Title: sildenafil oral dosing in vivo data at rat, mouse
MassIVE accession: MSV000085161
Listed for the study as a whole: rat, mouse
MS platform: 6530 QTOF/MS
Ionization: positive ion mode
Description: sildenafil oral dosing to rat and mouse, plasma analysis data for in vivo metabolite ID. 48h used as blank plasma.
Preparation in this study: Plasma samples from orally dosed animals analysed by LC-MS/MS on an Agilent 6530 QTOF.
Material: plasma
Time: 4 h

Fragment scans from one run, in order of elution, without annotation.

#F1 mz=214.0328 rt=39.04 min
strong (>30%): 100.9317 104.9629 104.9889 107.0558 109.0676 111.9655 119.9090 122.9385 131.9324 141.0380 198.8465
medium (5-30%): 112.9509 113.9709 115.0475 117.9915 127.0163 144.0133 145.0296

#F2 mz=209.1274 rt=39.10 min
strong (>30%): 102.9964 103.0528 104.9988 107.0870 113.9598 116.9941 119.9813 128.0509 141.8646 142.9415 156.0761
medium (5-30%): 117.0569 119.0839 129.0507 132.0901 140.0572 175.8703 185.1511

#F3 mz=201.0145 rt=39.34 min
strong (>30%): 100.9321 100.9838 101.0428 101.0748 101.0982 103.0510 108.0425 112.9577 118.0488 120.0785 120.9577 138.9593 140.9663 145.0919 147.0508 156.0829 162.0824 167.1786

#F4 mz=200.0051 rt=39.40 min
strong (>30%): 100.9341 108.0444 122.9352 125.9893 172.0997
medium (5-30%): 100.0087 108.0752 109.0551 109.9699 118.8592 122.9957 128.0578 146.9533 156.8296 172.1388 191.8870 192.1865 194.1451

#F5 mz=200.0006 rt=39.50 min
strong (>30%): 102.0304 108.0447 108.0931 108.9737 113.9639 114.9559 114.9848 117.0574 122.9380 122.9612 122.9932 126.0421 128.0616 146.8861 146.9134 169.9497 171.0896 173.1017

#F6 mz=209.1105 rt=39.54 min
strong (>30%): 102.0919 102.9697 102.9978 103.0601 105.0332 105.0504 107.0431 117.0481 117.1104 120.9546 128.9891 129.0686 135.0491 136.0664 152.0625 161.0734 194.0996 201.9568

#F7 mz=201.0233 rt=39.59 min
strong (>30%): 100.9361 104.0509 105.0639 109.9650 114.9619 114.9905 117.0680 122.9449 134.0314 136.9344 137.0300 142.8882 144.9162 168.0869
medium (5-30%): 107.0436 124.9388 161.0587 182.9054

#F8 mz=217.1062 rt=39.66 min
strong (>30%): 112.9715 113.0124 118.0643 118.9195 119.0840 120.9682 122.9384 123.0742 131.9299 134.9656 136.8654 160.1034 172.1199 190.8523
medium (5-30%): 101.9321 109.0634 114.9611 146.0934

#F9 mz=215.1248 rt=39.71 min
strong (>30%): 100.0736 100.9326 115.9965 116.9809 118.9163 128.0438 130.9416 138.9471 145.0656
medium (5-30%): 100.9562 103.0529 103.9750 109.0663 114.9564 120.9476 121.9499 122.9397 142.9914

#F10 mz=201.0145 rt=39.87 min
strong (>30%): 100.9395 101.9509 101.9746 102.1254 105.0750 114.9505 119.0708 122.9584 124.8912 127.8738 127.9065 130.0573 131.0197 141.9731 145.0868 145.1061 157.0785 168.0581
